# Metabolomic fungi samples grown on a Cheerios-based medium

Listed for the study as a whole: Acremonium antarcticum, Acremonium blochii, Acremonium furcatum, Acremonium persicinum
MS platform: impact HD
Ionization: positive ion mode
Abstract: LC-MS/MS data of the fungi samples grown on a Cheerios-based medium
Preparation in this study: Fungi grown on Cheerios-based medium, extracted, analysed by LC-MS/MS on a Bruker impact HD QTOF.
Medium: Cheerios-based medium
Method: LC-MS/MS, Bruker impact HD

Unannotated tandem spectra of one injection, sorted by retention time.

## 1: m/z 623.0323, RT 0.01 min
623.0318(100)
558.0167(38)
541.0090(13)
540.0055(100)
477.9885(41)
475.9927(26)
457.9842(8)
455.9884(19)
415.9736(16)
413.9764(19)
395.9669(6)
393.9695(26)
351.9589(11)
331.9529(12)
329.9594(5)
289.9414(7)
287.9486(6)
269.9363(5)

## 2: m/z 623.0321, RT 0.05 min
623.0321(100)
558.0159(26)
541.0096(8)
540.0055(72)
477.9886(29)
475.9938(16)
457.9819(5)
455.9882(12)
415.9756(8)
413.9778(12)
393.9704(16)
351.9605(5)
333.9498(4)
331.9539(9)
329.9561(3)
290.9267(4)
289.9429(4)
269.9379(5)

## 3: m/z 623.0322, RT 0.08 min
623.0319(100)
559.0175(5)
558.0163(29)
541.0090(11)
540.0062(88)
478.9955(5)
477.9885(31)
475.9927(18)
457.9857(5)
455.9864(17)
415.9735(12)
413.9795(8)
393.9709(18)
351.9594(6)
331.9550(10)
291.9391(4)
289.9428(5)

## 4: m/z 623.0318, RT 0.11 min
623.0327(100)
558.0152(22)
541.0093(9)
540.0061(77)
477.9897(30)
475.9934(19)
457.9832(6)
455.9878(17)
415.9728(11)
413.9784(12)
393.9687(15)
351.9615(7)
331.9551(10)
289.9420(4)
287.9467(4)

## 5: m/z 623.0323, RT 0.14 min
623.0316(100)
559.0164(4)
558.0160(28)
541.0056(12)
540.0065(78)
477.9891(26)
475.9934(19)
457.9812(5)
455.9871(17)
415.9716(12)
413.9766(11)
395.9697(4)
393.9710(18)
373.9663(4)
351.9587(8)
331.9535(6)
289.9436(5)
269.9387(4)

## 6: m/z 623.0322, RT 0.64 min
623.0317(100)
559.0182(4)
558.0169(25)
541.0070(10)
540.0063(76)
477.9878(28)
475.9925(17)
457.9829(5)
455.9872(14)
415.9745(11)
413.9753(9)
393.9706(15)
373.9651(4)
353.9550(4)
351.9610(6)
333.9511(4)
331.9531(8)
289.9438(7)

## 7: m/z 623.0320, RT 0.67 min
623.0320(100)
558.0163(22)
541.0108(10)
540.0054(86)
477.9900(29)
475.9940(16)
457.9856(5)
455.9862(15)
415.9763(11)
413.9771(9)
393.9707(16)
351.9578(7)
331.9554(8)
287.9487(4)

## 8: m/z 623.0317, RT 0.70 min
623.0330(100)
558.0167(30)
541.0109(9)
540.0065(80)
477.9884(31)
475.9928(16)
457.9816(6)
455.9868(16)
415.9738(12)
413.9770(11)
395.9642(4)
393.9714(17)
353.9539(5)
352.9453(4)
351.9621(6)
331.9545(10)
289.9445(6)
125.9912(4)

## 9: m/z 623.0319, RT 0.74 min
623.0322(100)
558.0163(27)
541.0109(10)
540.0062(77)
477.9904(35)
475.9947(17)
457.9825(5)
455.9876(15)
415.9721(12)
413.9757(11)
393.9713(17)
353.9552(4)
351.9612(8)
331.9541(7)
289.9431(5)

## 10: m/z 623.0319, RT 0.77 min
623.0314(100)
558.0151(27)
541.0124(12)
540.0056(89)
477.9900(30)
475.9929(16)
457.9799(5)
455.9884(15)
415.9732(11)
413.9760(8)
393.9709(16)
373.9644(4)
351.9596(7)
331.9527(10)
309.9494(4)
289.9419(5)
287.9466(4)

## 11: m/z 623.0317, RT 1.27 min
623.0311(100)
558.0165(30)
541.0092(9)
540.0065(88)
478.9843(4)
477.9886(33)
475.9926(16)
457.9821(4)
455.9856(14)
415.9732(10)
413.9792(10)
395.9676(4)
393.9691(15)
351.9607(5)
331.9545(13)
290.9297(5)
289.9434(6)

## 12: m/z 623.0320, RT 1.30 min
623.0316(100)
558.0152(30)
541.0068(9)
540.0060(84)
477.9886(35)
475.9944(16)
457.9818(6)
455.9884(18)
415.9731(10)
413.9788(10)
395.9667(4)
393.9711(19)
353.9571(4)
351.9619(6)
331.9537(8)
329.9607(6)
289.9440(7)
287.9491(4)

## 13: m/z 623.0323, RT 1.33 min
623.0318(100)
558.0162(22)
541.0081(8)
540.0053(80)
477.9906(30)
475.9957(14)
457.9773(4)
455.9854(15)
415.9710(11)
413.9756(11)
393.9702(16)
373.9623(4)
353.9552(4)
351.9587(5)
331.9545(10)
289.9451(4)

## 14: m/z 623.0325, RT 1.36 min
623.0324(100)
558.0157(30)
541.0112(9)
540.0057(80)
478.9950(4)
477.9901(35)
475.9922(17)
455.9878(14)
415.9727(11)
413.9771(11)
393.9706(20)
353.9567(5)
351.9605(8)
331.9526(10)
291.9412(4)
289.9437(4)
269.9372(4)

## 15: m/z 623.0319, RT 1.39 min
623.0327(100)
558.0164(29)
541.0110(11)
540.0062(83)
477.9912(31)
475.9930(15)
457.9852(5)
455.9882(16)
415.9712(12)
413.9771(10)
395.9692(4)
393.9686(16)
351.9614(6)
331.9545(8)
290.9268(4)
289.9432(6)

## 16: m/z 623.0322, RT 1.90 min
623.0316(100)
558.0161(30)
541.0093(8)
540.0053(82)
477.9901(28)
475.9925(16)
457.9848(5)
455.9887(14)
415.9731(8)
413.9757(10)
393.9699(18)
373.9647(4)
353.9534(4)
351.9605(8)
331.9541(8)
311.9502(4)
289.9423(4)
287.9471(4)

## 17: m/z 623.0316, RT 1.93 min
623.0321(100)
559.0192(4)
558.0161(28)
541.0094(10)
540.0056(84)
477.9888(31)
475.9957(18)
457.9841(4)
455.9874(19)
415.9718(11)
413.9787(9)
393.9706(21)
351.9560(7)
331.9542(8)
329.9605(4)
309.9523(4)
291.9382(4)
289.9428(6)

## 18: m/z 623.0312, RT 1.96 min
623.0317(100)
559.0217(4)
558.0168(24)
541.0095(10)
540.0064(81)
478.9875(4)
477.9885(29)
475.9951(14)
457.9849(6)
455.9856(17)
415.9722(9)
413.9765(10)
393.9705(13)
353.9520(4)
351.9589(6)
331.9537(10)
289.9428(5)

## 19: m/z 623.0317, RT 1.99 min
623.0312(100)
558.0170(30)
541.0072(12)
540.0061(79)
478.9860(4)
477.9887(30)
475.9924(15)
457.9848(5)
455.9854(15)
415.9730(11)
413.9755(9)
393.9706(17)
353.9550(4)
351.9600(6)
331.9538(7)
289.9430(6)
269.9355(4)
125.9916(4)

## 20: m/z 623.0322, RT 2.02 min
623.0327(100)
559.0192(4)
558.0156(27)
541.0089(11)
540.0055(81)
477.9883(29)
475.9935(16)
455.9858(19)
415.9730(13)
413.9748(10)
395.9676(4)
393.9683(18)
353.9565(5)
351.9579(6)
331.9543(8)
289.9441(4)
269.9346(4)

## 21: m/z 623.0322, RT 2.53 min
623.0330(100)
558.0186(30)
541.0077(9)
540.0065(76)
478.9900(4)
477.9904(31)
475.9913(17)
457.9808(4)
455.9849(14)
415.9717(10)
413.9772(11)
393.9703(13)
351.9598(5)
331.9559(9)
290.9285(4)

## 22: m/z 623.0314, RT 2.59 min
623.0313(100)
558.0162(25)
541.0093(8)
540.0050(79)
478.9847(3)
477.9905(29)
475.9935(17)
455.9876(10)
415.9721(12)
413.9789(9)
395.9698(4)
393.9692(16)
351.9611(6)
331.9537(9)
329.9564(4)
291.9340(4)
269.9377(4)

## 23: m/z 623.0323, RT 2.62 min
623.0327(100)
559.0172(4)
558.0175(25)
541.0084(8)
540.0055(80)
477.9893(26)
475.9929(18)
457.9843(5)
455.9886(11)
415.9722(10)
413.9785(9)
395.9661(4)
393.9724(14)
351.9614(5)
333.9456(4)
331.9538(8)
291.9397(4)

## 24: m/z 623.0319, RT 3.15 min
623.0321(100)
558.0179(27)
541.0112(10)
540.0074(78)
478.9861(5)
477.9911(31)
475.9958(10)
457.9851(6)
455.9861(12)
415.9716(9)
413.9793(11)
393.9737(16)
373.9656(4)
353.9561(4)
351.9631(6)
333.9483(4)
331.9555(6)
289.9408(4)

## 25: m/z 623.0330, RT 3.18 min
623.0312(100)
558.0180(24)
541.0075(10)
540.0055(72)
478.9806(4)
477.9889(20)
475.9944(17)
457.9836(7)
455.9877(15)
415.9743(9)
413.9814(7)
393.9712(17)
351.9584(6)
333.9480(3)
331.9540(7)
329.9548(3)
289.9426(4)
269.9377(3)

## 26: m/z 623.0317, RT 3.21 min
623.0316(100)
558.0163(30)
541.0091(9)
540.0069(71)
477.9889(27)
475.9931(15)
457.9808(4)
455.9870(16)
415.9731(10)
413.9796(9)
393.9704(14)
351.9584(6)
331.9556(7)
329.9579(4)
289.9447(5)

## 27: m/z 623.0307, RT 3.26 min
623.0316(100)
559.0161(6)
558.0161(25)
541.0044(10)
540.0062(81)
477.9878(30)
475.9954(18)
457.9883(5)
455.9866(13)
415.9736(12)
413.9781(11)
393.9709(12)
353.9533(4)
351.9620(5)
331.9498(10)
290.9267(5)
289.9443(4)

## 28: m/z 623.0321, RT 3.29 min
623.0322(100)
558.0167(27)
541.0113(10)
540.0062(79)
477.9897(25)
475.9921(14)
455.9871(15)
415.9731(12)
413.9774(11)
395.9661(4)
393.9715(17)
373.9668(4)
353.9580(4)
351.9586(8)
331.9547(7)
289.9430(5)
287.9479(4)
269.9380(4)

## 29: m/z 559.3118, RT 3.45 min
559.3135(100)
557.2835(16)
542.2997(10)
482.2625(9)
329.1537(13)
313.1593(11)
297.1333(11)
267.1140(12)
265.1032(11)
255.1216(15)
251.1289(11)
249.1099(9)
225.1119(19)
197.0762(13)
181.0867(15)
137.0583(12)
123.0796(17)
123.0409(12)

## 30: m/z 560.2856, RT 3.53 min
560.2857(11)
385.2238(5)
384.2164(16)
367.2133(7)
366.2068(30)
341.1584(3)
325.1571(3)
246.1115(3)
230.0815(3)
218.0820(3)
216.0630(3)
209.0802(3)
179.0536(8)
178.0506(100)
137.0569(3)
133.1005(5)
123.0802(3)
123.0420(5)

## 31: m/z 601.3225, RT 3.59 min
601.3248(100)
599.3085(6)
541.3036(10)
524.2764(6)
506.2662(5)
482.2550(12)
481.2701(11)
384.2194(5)
341.1531(6)
329.1554(6)
313.1652(5)
311.1458(5)
225.1127(5)
209.0783(7)
181.0849(10)
137.0566(9)
123.0420(8)
113.0692(5)

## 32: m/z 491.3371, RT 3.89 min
429.2528(35)
428.2549(100)
412.2435(15)
410.2397(14)
402.2364(23)
401.2317(99)
368.2229(57)
350.2132(15)
221.0744(19)
220.0719(86)
195.0650(43)
193.0507(14)
191.1784(25)
189.1630(31)
178.0499(51)
177.0651(20)
162.0539(17)
133.1007(14)

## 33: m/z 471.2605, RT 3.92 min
469.2318(5)
452.2249(6)
451.2209(17)
428.2578(5)
426.2275(3)
410.2210(6)
409.2169(35)
408.2151(100)
383.2226(11)
368.2233(4)
247.0979(4)
220.0721(9)
195.0663(7)
193.0505(3)
191.1793(3)
189.1616(4)
177.0660(4)
137.1306(3)

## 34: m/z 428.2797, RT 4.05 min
428.2802(73)
396.2544(7)
244.0969(2)
221.1013(3)
220.0972(17)
207.0846(12)
206.0814(100)

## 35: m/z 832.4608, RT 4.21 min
471.2400(4)
444.2376(7)
431.2572(7)
430.2417(26)
429.2277(100)
427.2117(4)
426.2262(5)
426.2019(3)
425.1961(4)
403.2140(5)
401.2331(3)
387.2336(7)
386.2332(28)
385.2000(6)
369.2083(8)
367.1924(6)
187.1480(3)
163.0388(5)

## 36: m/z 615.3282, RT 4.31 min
615.3373(9)
499.2552(13)
498.2463(26)
484.2381(14)
471.2570(23)
470.2534(73)
457.2449(23)
456.2392(74)
453.2425(25)
452.2438(93)
424.2123(38)
411.2375(13)
410.2340(51)
406.2398(19)
397.2236(35)
396.2175(100)
384.2162(9)
262.0706(12)

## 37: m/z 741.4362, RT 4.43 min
441.2196(3)
440.2451(4)
409.2023(3)
401.2345(5)
400.2464(4)
399.2431(19)
398.2420(100)
376.2545(3)
372.2239(11)
371.2214(48)
369.2067(4)
367.1823(3)
353.2133(3)
209.0788(3)
181.0821(4)
163.0389(5)
137.0581(3)
123.0396(5)

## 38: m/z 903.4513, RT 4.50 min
519.2014(4)
513.2479(4)
473.2758(4)
472.2682(10)
471.2384(10)
467.2060(3)
461.2464(6)
460.2406(31)
459.2383(100)
412.2473(4)
409.1994(7)
401.2320(4)
399.2145(7)
385.2018(8)
369.2047(6)
367.1918(10)
187.1492(4)
179.0340(13)

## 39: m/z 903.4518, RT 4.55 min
485.2503(5)
473.2444(6)
472.2401(31)
471.2387(100)
461.2420(4)
460.2428(20)
459.2387(78)
415.2107(5)
409.1965(4)
385.2000(4)
369.2061(6)
367.1919(7)
351.1942(6)
187.1489(6)
179.0337(11)
163.0398(6)
135.0807(7)
119.0856(19)

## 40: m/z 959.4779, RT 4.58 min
514.2468(6)
513.2468(17)
501.2457(6)
473.2459(8)
472.2412(29)
471.2381(100)
460.2426(8)
459.2396(29)
415.2673(6)
414.2644(19)
385.1979(3)
370.2078(3)
369.2087(8)
367.1967(3)
351.1948(9)
187.1487(5)
179.0350(4)
163.0385(7)

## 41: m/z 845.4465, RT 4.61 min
461.2455(5)
460.2421(29)
459.2382(100)
414.2653(3)
399.2168(6)
387.2184(2)
385.2013(3)
369.2068(6)
368.1945(2)
367.1902(9)
205.1592(2)
193.0500(2)
189.1641(3)
187.1485(4)
180.0368(2)
179.0337(15)

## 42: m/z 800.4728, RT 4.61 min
416.2695(4)
415.2677(27)
414.2647(100)
413.2335(15)
412.2491(5)
411.2062(9)
410.2025(15)
409.1985(12)
387.2168(6)
383.2215(5)
370.2103(9)
369.2064(27)
207.0647(2)
191.1793(3)
190.1707(3)
189.1640(5)
179.0341(3)
121.1013(3)

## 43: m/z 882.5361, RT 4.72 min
455.2408(14)
403.2392(4)
402.2363(26)
401.2332(100)

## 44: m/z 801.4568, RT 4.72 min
414.2372(5)
413.2334(15)
402.2363(4)
401.2326(16)
385.2285(4)
384.2258(26)
383.2223(100)
370.2097(4)
369.2064(17)
353.2122(4)
351.1952(3)
195.0651(3)
193.0497(12)
191.1799(4)
189.1644(11)
179.0338(3)
163.0394(2)

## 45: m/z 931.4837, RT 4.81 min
503.2548(6)
502.2524(29)
501.2490(100)
441.2286(3)
414.2361(2)
413.2327(9)
399.2161(4)
385.2014(6)
381.2063(2)
368.1938(4)
367.1911(15)
231.0652(2)
193.0497(2)
187.1486(6)
179.0341(11)
133.1010(3)
119.0858(3)

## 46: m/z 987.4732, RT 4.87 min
503.2541(5)
502.2519(30)
501.2488(100)
500.3011(9)
482.2905(3)
441.2290(2)
399.2159(4)
385.2011(4)
381.2077(3)
368.1947(3)
367.1908(12)
231.0652(2)
187.1481(6)
179.0344(10)
133.1010(2)

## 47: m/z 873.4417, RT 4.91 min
873.4410(20)
857.4385(13)
856.4365(35)
855.4310(72)
445.2234(31)
430.2304(23)
429.2284(89)
428.2142(15)
427.2115(49)
386.2036(25)
385.2012(100)
369.2043(19)
368.1957(22)
367.1907(91)
207.1749(17)
189.1631(15)
187.1479(29)
179.0347(22)

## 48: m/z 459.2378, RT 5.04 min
457.2776(26)
456.2749(49)
398.2597(6)
397.2572(36)
396.2536(79)
286.1452(12)
272.1274(7)
258.1119(12)
246.1132(24)
245.1008(11)
244.0967(40)
218.0815(8)
207.0848(21)
206.0817(100)
191.1791(12)
189.1641(9)
187.0738(7)
179.0331(9)

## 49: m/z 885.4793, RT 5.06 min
457.2789(4)
456.2759(11)
445.2489(5)
444.2469(28)
443.2439(100)
384.2249(5)
383.2226(22)
369.2079(7)
193.0498(9)
191.1804(4)
189.1640(7)
179.0340(7)

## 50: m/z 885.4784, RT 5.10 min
497.2521(5)
459.2395(4)
445.2533(4)
444.2473(30)
443.2433(100)
429.2303(3)
386.2345(3)
384.2258(6)
383.2216(27)
370.2100(10)
369.2068(48)
367.1926(4)
351.1970(4)
193.0499(9)
191.1793(5)
189.1638(11)
179.0342(11)
121.1005(3)

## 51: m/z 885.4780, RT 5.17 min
497.2528(4)
445.2493(4)
444.2471(28)
443.2435(100)
384.2256(6)
383.2224(23)
369.2077(4)
193.0495(7)
191.1797(3)
189.1643(6)
179.0340(7)

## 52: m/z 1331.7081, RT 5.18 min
859.4531(18)
858.4515(45)
857.4443(73)
856.4266(8)
855.4318(20)
841.4462(15)
840.4406(57)
839.4372(100)
821.4283(8)
631.2491(7)
487.2346(12)
471.2408(9)
443.2414(12)
427.2164(8)
387.2165(14)
385.2026(11)
371.2210(17)
369.2061(27)

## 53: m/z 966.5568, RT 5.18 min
511.2396(2)
498.2505(3)
497.2516(25)
495.2220(2)
493.2416(2)
445.2441(6)
444.2451(38)
443.2430(100)
384.2306(3)
383.2191(7)
371.2200(3)
369.2054(10)
351.1926(2)
269.1335(2)
211.0948(2)
191.1804(3)
189.1635(3)
181.0844(2)

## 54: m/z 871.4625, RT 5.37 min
871.4620(23)
857.4388(6)
856.4341(21)
855.4321(46)
842.4447(3)
841.4438(14)
840.4390(53)
839.4366(100)
838.4230(3)
837.4232(6)
795.4140(3)
777.3985(3)
589.2444(3)
531.2399(5)
529.2211(5)
501.2473(6)
385.2015(4)
369.2068(5)

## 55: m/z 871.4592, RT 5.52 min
841.4409(16)
840.4396(54)
839.4384(100)
501.2523(11)
401.2335(17)
386.2053(21)
385.2011(69)
383.1866(11)
369.2041(12)
368.1949(12)
367.1909(59)
207.1756(8)
205.1590(8)
189.1634(8)
188.1556(9)
187.1482(22)
179.0337(33)
119.0848(9)

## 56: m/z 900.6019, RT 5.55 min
897.4479(19)
882.4488(39)
881.4453(69)
625.4169(31)
540.3654(36)
512.3671(15)
487.2324(43)
429.2265(58)
427.2798(22)
413.2329(37)
409.2703(44)
385.2009(58)
370.2096(34)
369.2065(100)
368.1950(23)
367.1913(75)
187.1490(26)
119.0848(18)

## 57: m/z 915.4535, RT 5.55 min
913.4573(13)
899.4533(19)
898.4432(51)
897.4377(100)
882.4501(19)
881.4456(35)
631.2571(15)
533.2769(15)
529.2280(15)
501.2488(33)
444.2363(13)
443.2430(64)
385.2016(21)
383.2222(15)
370.2093(12)
369.2054(24)
367.1890(18)
187.1484(16)

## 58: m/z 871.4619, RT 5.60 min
842.4490(3)
841.4421(14)
840.4400(54)
839.4363(100)
513.2252(2)
402.2358(4)
401.2331(15)
385.1992(3)
369.2032(3)
367.1899(2)

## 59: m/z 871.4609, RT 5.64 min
856.4339(2)
855.4312(3)
842.4466(3)
841.4431(18)
840.4403(52)
839.4366(100)
531.2370(5)
501.2407(2)
429.2275(2)
402.2361(12)
401.2332(43)
385.2030(3)
383.2225(4)
369.2055(5)
367.1902(2)
189.1632(4)
187.1468(2)
179.0332(2)

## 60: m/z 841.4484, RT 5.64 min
841.4495(32)
839.4370(75)
824.4473(15)
823.4448(22)
631.2578(8)
529.2175(12)
513.2284(8)
511.2134(12)
471.2395(8)
429.2285(19)
413.2324(17)
372.2256(22)
371.2216(100)
370.2108(21)
369.2068(78)
353.2091(13)
191.1788(11)
189.1649(8)

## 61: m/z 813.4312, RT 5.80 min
784.4398(3)
783.4383(15)
782.4354(50)
781.4310(100)
721.4112(3)
563.2306(3)
531.2368(6)
402.2364(14)
401.2333(52)
385.2029(4)
383.1874(4)
370.2086(3)
369.2060(17)
367.1885(4)
189.1631(5)
187.1468(3)
179.0335(12)
121.0999(3)

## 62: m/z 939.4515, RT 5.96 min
939.4518(69)
837.4186(24)
736.3921(20)
735.3828(26)
718.3853(26)
717.3790(49)
530.2279(29)
529.2213(51)
512.2241(23)
511.2092(44)
501.2306(18)
472.2394(26)
471.2382(100)
369.2054(21)
324.0613(20)
323.0544(35)
189.1632(27)
187.1494(29)

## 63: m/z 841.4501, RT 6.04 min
839.4391(60)
825.4474(20)
824.4438(64)
823.4425(100)
821.4230(9)
764.4242(16)
763.4194(27)
574.2495(8)
573.2494(17)
514.2320(11)
513.2262(26)
415.2474(14)
371.2224(13)
370.2102(16)
369.2057(57)
367.1905(10)
323.0531(10)
189.1623(13)

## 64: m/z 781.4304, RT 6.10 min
781.4308(42)
763.4197(7)
721.4126(7)
704.4043(10)
703.4001(19)
675.4050(6)
573.2501(15)
515.2356(8)
514.2310(32)
513.2275(100)
495.2168(6)
485.2322(13)
325.0700(9)
324.0593(10)
323.0561(43)
191.1793(29)
189.1635(19)
184.0730(9)

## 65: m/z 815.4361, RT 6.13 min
781.4306(3)
388.2209(5)
387.2174(20)
371.2143(3)
370.2100(25)
369.2065(100)
351.1956(5)
273.1132(6)
221.0810(3)
207.0656(8)
191.1793(6)
190.1708(6)
189.1638(10)
179.0344(8)
163.1480(3)
135.1165(2)
121.1010(5)

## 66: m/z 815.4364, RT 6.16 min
388.2209(4)
387.2176(18)
371.2138(4)
370.2100(24)
369.2065(100)
351.1958(6)
273.1126(7)
221.0811(3)
207.0650(9)
191.1791(7)
190.1706(7)
189.1641(10)
179.0338(9)
163.1480(4)
135.1163(3)
121.1010(6)

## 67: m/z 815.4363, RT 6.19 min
782.4360(4)
781.4300(5)
388.2191(4)
387.2175(18)
371.2151(4)
370.2097(24)
369.2064(100)
351.1958(6)
273.1119(8)
221.0812(3)
207.0649(9)
191.1786(6)
190.1706(5)
189.1640(9)
179.0337(8)
163.1475(3)
135.1170(3)
121.1010(6)

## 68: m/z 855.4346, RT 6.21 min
853.4473(21)
840.4368(14)
839.4391(32)
552.3242(21)
551.3210(32)
471.2362(18)
444.2447(18)
443.2406(63)
387.2164(17)
385.2053(29)
370.2083(26)
369.2069(100)
367.1931(46)
267.1232(15)
191.1799(14)
189.1633(42)
137.0566(21)
123.0406(18)

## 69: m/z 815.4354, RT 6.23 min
813.4176(5)
388.2205(3)
387.2173(16)
385.1969(6)
371.2152(5)
370.2096(24)
369.2072(100)
367.1925(3)
351.1956(4)
273.1121(8)
207.0644(10)
191.1778(8)
190.1706(7)
189.1635(12)
179.0343(8)
163.1492(3)
135.1171(4)
121.1014(6)

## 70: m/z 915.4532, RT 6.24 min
882.4505(11)
881.4454(21)
487.2314(21)
427.2138(9)
386.2047(18)
385.2016(64)
370.2104(14)
369.2064(55)
368.1952(19)
367.1906(100)
351.1982(7)
349.1801(11)
207.1755(7)
188.1534(7)
187.1483(33)
179.0349(10)
133.1023(8)
119.0864(11)

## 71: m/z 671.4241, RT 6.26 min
671.4250(100)
669.4066(2)
616.3699(1)
615.3616(4)
409.2476(1)
408.2437(9)
407.2412(41)
361.2183(8)
360.2146(42)
351.1765(1)
329.1540(1)
255.1192(1)
223.0923(1)
209.0777(1)
181.0827(2)
151.0730(2)
137.0585(2)
123.0411(3)

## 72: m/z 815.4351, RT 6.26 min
516.3338(2)
388.2202(5)
387.2168(22)
371.2144(4)
370.2095(25)
369.2066(100)
351.1965(5)
273.1128(6)
259.0973(2)
221.0804(4)
207.0658(9)
191.1796(6)
190.1709(5)
189.1645(10)
179.0337(8)
163.1467(4)
135.1161(2)
121.1016(6)

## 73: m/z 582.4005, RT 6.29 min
378.1920(10)
323.1325(10)
322.1299(60)
304.1185(39)
294.1349(29)
278.1367(9)
277.1262(15)
276.1237(78)
260.1290(11)
258.1124(15)
248.1285(22)
233.1364(16)
232.1335(100)
231.1214(12)
230.1178(80)
204.1388(25)
202.1228(13)
169.0496(21)

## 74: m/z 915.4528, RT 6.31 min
606.3886(13)
605.3864(58)
604.3815(100)
602.3669(14)
523.3267(12)
521.3094(9)
487.2329(13)
427.2125(11)
386.2064(18)
385.2010(59)
370.2134(9)
369.2056(34)
368.1942(20)
367.1923(83)
187.1488(35)
179.0343(15)
123.0416(7)
119.0856(16)
